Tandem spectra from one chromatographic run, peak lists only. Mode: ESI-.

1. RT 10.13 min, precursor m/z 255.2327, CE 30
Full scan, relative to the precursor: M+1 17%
167.0698=7;255.2323=999

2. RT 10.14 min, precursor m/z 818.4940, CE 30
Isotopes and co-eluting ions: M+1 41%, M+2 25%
109.5596=157;151.2441=152;194.5240=203;255.2328=506;301.2168=999;658.0126=186

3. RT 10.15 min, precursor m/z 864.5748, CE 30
194.1488=198;281.2481=416;301.2165=999;392.4478=166;790.5400=377

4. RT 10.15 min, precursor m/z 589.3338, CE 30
159.0845=999;160.0868=451;161.0803=515;162.0844=128;573.2943=31

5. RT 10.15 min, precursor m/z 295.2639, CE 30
53.7954=142;60.6794=132;88.0646=130;90.6013=141;154.3523=112;286.4775=129;295.2638=999

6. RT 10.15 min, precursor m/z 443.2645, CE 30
59.0138=999;89.9703=281;113.0604=431;294.7440=317;345.8326=289;359.1547=866;427.2154=712

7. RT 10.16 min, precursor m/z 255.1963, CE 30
255.0892=9;255.1233=13;255.1600=20;255.1970=113;255.2324=999;255.2602=18

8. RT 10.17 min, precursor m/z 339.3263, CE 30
297.1893=999;321.2454=916

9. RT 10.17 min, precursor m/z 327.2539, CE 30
59.0138=343;147.0780=178;233.0795=186;279.1647=202;327.2561=999

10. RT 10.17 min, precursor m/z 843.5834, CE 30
89.9915=139;134.0349=116;154.8057=118;257.2282=150;277.2169=678;278.2200=919;279.2258=396;281.2484=982;282.2524=354;283.2552=151;301.2176=999;439.7429=114;762.5059=237;769.5516=280

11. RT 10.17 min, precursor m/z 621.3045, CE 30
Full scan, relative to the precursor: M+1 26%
77.1269=630;98.7655=703;131.0724=671;159.0828=999;567.4685=744

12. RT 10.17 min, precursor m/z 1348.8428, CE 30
257.2255=240;281.2489=652;301.2187=999;371.8920=199;731.5728=230;762.5172=437;1152.1936=243

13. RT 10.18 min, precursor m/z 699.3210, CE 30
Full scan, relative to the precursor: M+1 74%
84.7485=138;97.5337=131;98.3511=111;106.0187=121;112.9856=999;228.4060=119;361.3269=125

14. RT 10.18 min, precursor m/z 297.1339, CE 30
235.7583=999;297.1335=964

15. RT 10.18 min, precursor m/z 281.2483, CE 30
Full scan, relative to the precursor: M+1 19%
281.1408=6;281.1824=10;281.2485=999;281.3120=6;281.3295=6

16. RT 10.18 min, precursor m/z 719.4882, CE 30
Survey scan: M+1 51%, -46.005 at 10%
168.0437=999;343.9990=725;509.3539=989

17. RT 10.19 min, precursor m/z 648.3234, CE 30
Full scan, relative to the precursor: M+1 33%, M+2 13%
116.5756=950;190.8001=914;338.2616=999;448.9515=996

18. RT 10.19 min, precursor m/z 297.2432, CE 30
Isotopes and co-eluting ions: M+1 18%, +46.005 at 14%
119.1331=33;297.2429=999

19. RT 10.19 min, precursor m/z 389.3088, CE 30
54.3861=57;57.0347=82;59.0137=999;78.3728=57;87.0090=76;113.3286=58;176.7028=59

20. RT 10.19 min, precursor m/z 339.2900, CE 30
59.0136=999;299.7128=835

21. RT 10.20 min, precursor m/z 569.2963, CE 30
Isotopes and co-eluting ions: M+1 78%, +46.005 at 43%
164.1152=48;184.9543=48;365.8866=58;569.2976=999

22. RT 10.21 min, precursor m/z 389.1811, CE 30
59.0137=999

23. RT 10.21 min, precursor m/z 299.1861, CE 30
59.0137=960;73.9643=397;87.0087=353;171.0422=329;171.9949=363;234.2975=324;281.2121=347;299.1893=999

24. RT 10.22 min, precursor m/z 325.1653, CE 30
325.2381=999;325.3134=496;328.8779=236;394.7648=245;1076.4894=263;1092.3844=298

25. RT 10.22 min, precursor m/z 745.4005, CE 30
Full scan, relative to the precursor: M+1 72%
101.9933=200;122.1513=304;159.0671=268;261.7981=267;295.2289=999;296.2325=291;398.1873=230

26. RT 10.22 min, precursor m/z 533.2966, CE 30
57.0345=522;59.0137=999;142.8651=482;188.0462=454;513.0650=514;526.7604=559

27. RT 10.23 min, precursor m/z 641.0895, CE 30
70.8736=649;94.9972=999;165.3451=586;316.7542=791;398.6699=608

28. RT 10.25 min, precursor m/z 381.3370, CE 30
52.5630=155;61.6838=142;113.7346=155;136.1554=140;147.3399=129;253.5925=174;294.5971=163;381.3336=999

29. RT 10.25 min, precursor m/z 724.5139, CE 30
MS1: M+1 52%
116.0759=49;241.2176=353;249.1870=148;269.2496=177;275.2008=275;277.2176=136;288.2920=999;294.8027=49;295.2655=82;355.4237=52;467.1873=62;724.5115=384

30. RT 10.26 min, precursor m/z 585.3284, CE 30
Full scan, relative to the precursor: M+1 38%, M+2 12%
159.0847=999;160.0865=29

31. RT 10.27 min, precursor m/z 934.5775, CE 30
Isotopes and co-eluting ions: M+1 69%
141.0167=999;203.9242=50;210.3516=42;485.9104=45

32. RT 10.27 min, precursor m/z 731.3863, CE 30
145.0517=999;233.1867=681;316.9716=831;328.9137=692;332.7382=678

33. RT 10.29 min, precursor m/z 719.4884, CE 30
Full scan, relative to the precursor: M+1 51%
301.2210=999;361.1318=854

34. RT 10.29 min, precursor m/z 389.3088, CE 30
59.0138=999;87.0089=123;385.4416=59

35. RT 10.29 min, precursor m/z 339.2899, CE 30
183.9024=64;193.6637=62;233.6105=63;339.2870=999

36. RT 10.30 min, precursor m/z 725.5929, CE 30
111.0457=999;288.2934=613;289.2973=493;423.9724=296

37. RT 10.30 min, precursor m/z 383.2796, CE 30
82.1914=347;89.7441=310;123.1412=317;127.5835=338;130.6416=297;138.4221=336;351.3140=318;383.2830=999

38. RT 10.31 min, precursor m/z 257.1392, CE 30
57.0348=291;59.0139=342;87.0085=350;87.0453=304;99.0996=265;146.1490=256;153.0920=477;155.0724=285;213.1132=458;257.1410=999

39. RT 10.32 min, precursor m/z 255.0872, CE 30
123.0807=999

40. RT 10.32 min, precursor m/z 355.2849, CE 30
50.4112=261;59.0140=497;71.0617=248;78.3207=252;166.2383=254;355.2876=999

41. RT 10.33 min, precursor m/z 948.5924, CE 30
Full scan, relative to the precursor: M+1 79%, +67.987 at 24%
128.1727=65;141.0167=999;280.3128=75;442.0217=67

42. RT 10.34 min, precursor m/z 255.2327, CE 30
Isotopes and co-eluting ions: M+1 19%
87.0086=6;255.2323=999

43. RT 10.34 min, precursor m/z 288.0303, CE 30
59.0138=999;185.9642=39;203.9727=117;227.9729=174;228.9809=28

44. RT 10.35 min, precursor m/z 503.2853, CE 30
57.0344=434;59.0139=999;87.0083=429;113.0606=375

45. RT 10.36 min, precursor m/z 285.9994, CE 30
59.0139=999

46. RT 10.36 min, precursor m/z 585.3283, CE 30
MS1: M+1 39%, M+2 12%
159.0847=999;160.0867=25

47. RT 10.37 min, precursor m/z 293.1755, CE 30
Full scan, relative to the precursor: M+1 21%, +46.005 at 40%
59.0139=366;101.0613=270;113.9475=308;193.1603=999;249.1863=414;264.3062=312;293.1775=728

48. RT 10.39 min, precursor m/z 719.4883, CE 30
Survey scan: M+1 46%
109.6093=863;147.6125=842;151.1677=999

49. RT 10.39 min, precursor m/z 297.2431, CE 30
297.0483=58;297.1727=67;297.2076=91;297.2435=999;297.2805=119

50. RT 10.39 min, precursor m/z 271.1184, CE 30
59.0140=279;87.0086=393;99.0469=212;183.1020=233;271.1206=999

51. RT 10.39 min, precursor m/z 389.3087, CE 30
56.2534=57;59.0138=999;61.6593=53;67.1043=50;71.3400=58;87.0084=80;104.7319=57;104.7424=48;141.7398=53;145.7470=48;161.4062=51;161.6158=47

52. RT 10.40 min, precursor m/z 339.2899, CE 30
59.0139=88;85.9765=64;87.0087=102;108.0100=73;339.2862=999

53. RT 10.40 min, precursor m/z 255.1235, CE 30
184.1958=603;255.1223=999

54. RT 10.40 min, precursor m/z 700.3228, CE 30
140.0117=28;241.2172=323;253.2170=44;267.2321=33;279.2328=999;438.2645=43

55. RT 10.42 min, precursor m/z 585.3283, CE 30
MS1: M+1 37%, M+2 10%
159.0845=999;160.0868=263;161.0806=170

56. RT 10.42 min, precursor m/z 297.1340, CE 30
121.0295=780;297.1348=999

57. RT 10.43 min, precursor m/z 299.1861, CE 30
57.0345=270;59.0138=802;69.9974=217;83.9516=230;87.0088=523;111.0447=234;113.0610=331;299.1889=999

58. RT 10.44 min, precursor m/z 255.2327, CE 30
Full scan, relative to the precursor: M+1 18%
87.0089=8;255.2323=999

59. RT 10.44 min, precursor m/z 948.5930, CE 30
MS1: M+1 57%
141.0168=999;281.2508=39;303.2331=53;374.9066=24

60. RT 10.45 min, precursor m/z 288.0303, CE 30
59.0138=999;185.9634=45;203.9727=119;227.9723=154;228.9816=44

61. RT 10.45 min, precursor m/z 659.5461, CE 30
195.7652=999;253.2264=820;255.9998=939;257.2057=775;421.3852=882;472.9796=823;507.6878=831

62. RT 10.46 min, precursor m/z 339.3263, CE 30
50.8007=74;99.3032=76;177.2978=74;201.1122=69;238.5034=68;339.3290=999

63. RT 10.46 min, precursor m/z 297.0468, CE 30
59.0139=999;238.0399=740

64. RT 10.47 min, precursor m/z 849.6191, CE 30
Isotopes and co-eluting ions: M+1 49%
99.0086=999;99.4226=23;169.7662=28

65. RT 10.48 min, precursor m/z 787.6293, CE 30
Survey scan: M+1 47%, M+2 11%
211.0900=120;267.2331=999;268.2362=712;281.2490=460;282.2530=360;301.2214=137;303.2341=365;305.2495=401

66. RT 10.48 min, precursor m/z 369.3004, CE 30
59.0139=344;70.0403=203;168.9248=205;369.3050=999

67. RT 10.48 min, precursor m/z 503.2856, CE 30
59.0138=999;76.4540=293;99.0452=315;109.4154=364

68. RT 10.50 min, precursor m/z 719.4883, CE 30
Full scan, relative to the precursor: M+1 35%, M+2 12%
76.7589=999;81.8323=860;90.4144=772;111.9165=839;120.5021=945;270.5051=882

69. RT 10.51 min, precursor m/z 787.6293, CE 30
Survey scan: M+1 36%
196.0382=158;257.2274=142;259.2445=115;267.2342=417;268.2375=202;281.2475=153;282.2505=118;297.9321=117;301.2180=844;303.2328=999;305.2491=601;307.2647=838;504.3076=130;567.4774=118

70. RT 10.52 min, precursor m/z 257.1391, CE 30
87.0085=312;95.9498=175;139.0764=251;153.0929=578;257.1409=999

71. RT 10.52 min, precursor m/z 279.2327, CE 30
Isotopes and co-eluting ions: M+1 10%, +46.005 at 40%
52.1303=100;279.2328=999

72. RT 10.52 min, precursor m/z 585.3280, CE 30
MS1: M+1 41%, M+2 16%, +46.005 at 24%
99.8456=112;108.6831=124;108.6930=117;125.4926=114;149.6189=114;159.0843=999;179.2964=115

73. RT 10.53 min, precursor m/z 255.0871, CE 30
211.1708=737;255.0875=999

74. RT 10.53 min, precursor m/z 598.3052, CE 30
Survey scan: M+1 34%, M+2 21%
92.2467=990;139.3344=911;181.0681=938;373.0127=999

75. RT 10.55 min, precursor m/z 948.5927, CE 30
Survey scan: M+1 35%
114.9234=175;141.0161=999;337.0490=204;413.2370=201;702.7297=163

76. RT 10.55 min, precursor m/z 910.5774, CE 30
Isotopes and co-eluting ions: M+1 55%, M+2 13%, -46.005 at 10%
141.0168=999;279.2332=55;329.3581=33;476.1223=37;718.6659=46

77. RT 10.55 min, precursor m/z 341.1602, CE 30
59.0136=999

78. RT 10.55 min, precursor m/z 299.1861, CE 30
59.0139=810;87.0087=591;113.0608=318;186.0023=390;299.1884=999

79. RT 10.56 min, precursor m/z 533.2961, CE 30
57.0345=652;59.0138=999;63.0290=441;97.0653=633;191.9463=557;270.0162=456;344.6837=497

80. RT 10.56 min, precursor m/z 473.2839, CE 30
57.9019=79;59.0139=331;359.1216=77;473.2836=999

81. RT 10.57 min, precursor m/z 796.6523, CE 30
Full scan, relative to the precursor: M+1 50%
168.0429=238;722.6165=999;723.6206=113

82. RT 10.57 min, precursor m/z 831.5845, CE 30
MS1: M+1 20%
128.0161=63;267.2332=361;268.2357=522;269.2395=214;270.2426=80;279.2328=744;280.2360=999;280.2730=74;281.2394=666;282.2426=177;321.1747=61;602.5695=70;756.5487=118;757.5511=548

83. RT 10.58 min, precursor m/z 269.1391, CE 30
269.1436=89;269.1774=199;269.2122=772;269.2492=999

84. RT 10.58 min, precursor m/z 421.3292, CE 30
59.0139=381;104.0951=142;129.9149=139;196.0273=137;310.3277=142;339.3264=999;415.7630=165

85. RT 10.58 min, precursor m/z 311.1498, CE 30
175.2146=795;223.2071=999

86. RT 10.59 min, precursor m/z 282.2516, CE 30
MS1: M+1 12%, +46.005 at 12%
57.0347=102;66.0872=76;81.0202=74;81.0350=86;119.1108=69;245.1613=71;282.2521=999

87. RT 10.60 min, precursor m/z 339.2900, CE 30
339.2186=7;339.3268=999

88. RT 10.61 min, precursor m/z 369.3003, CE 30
59.0139=999;76.3906=713;99.0089=832

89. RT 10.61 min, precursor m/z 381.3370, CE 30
53.8024=113;58.2904=108;60.8394=111;81.8370=140;114.8541=132;117.6562=113;239.2071=133;342.4680=127;381.3349=999

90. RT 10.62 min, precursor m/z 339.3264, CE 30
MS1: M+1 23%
339.2172=7;339.3270=999

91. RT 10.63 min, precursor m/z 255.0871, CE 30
255.1226=16;255.1602=19;255.1966=132;255.2323=999;255.2601=14

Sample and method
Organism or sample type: Caenorhabditis elegans
Mass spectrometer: Thermo Orbitrap ID-X Tribrid
Sample: method: negative mode lipidomics, C18; time: day 1 adult; genotype: osm-8(dr170) ptr-23(dr180) double mutant; medium: NGM plates with OP50, 51 mM NaCl; material: whole worms (day 1 adults); chromatography: Reversed phase; Thermo Accucore Vanquish C18+ UHPLC (100 x 2.1mm, 1.5um)
Dataset: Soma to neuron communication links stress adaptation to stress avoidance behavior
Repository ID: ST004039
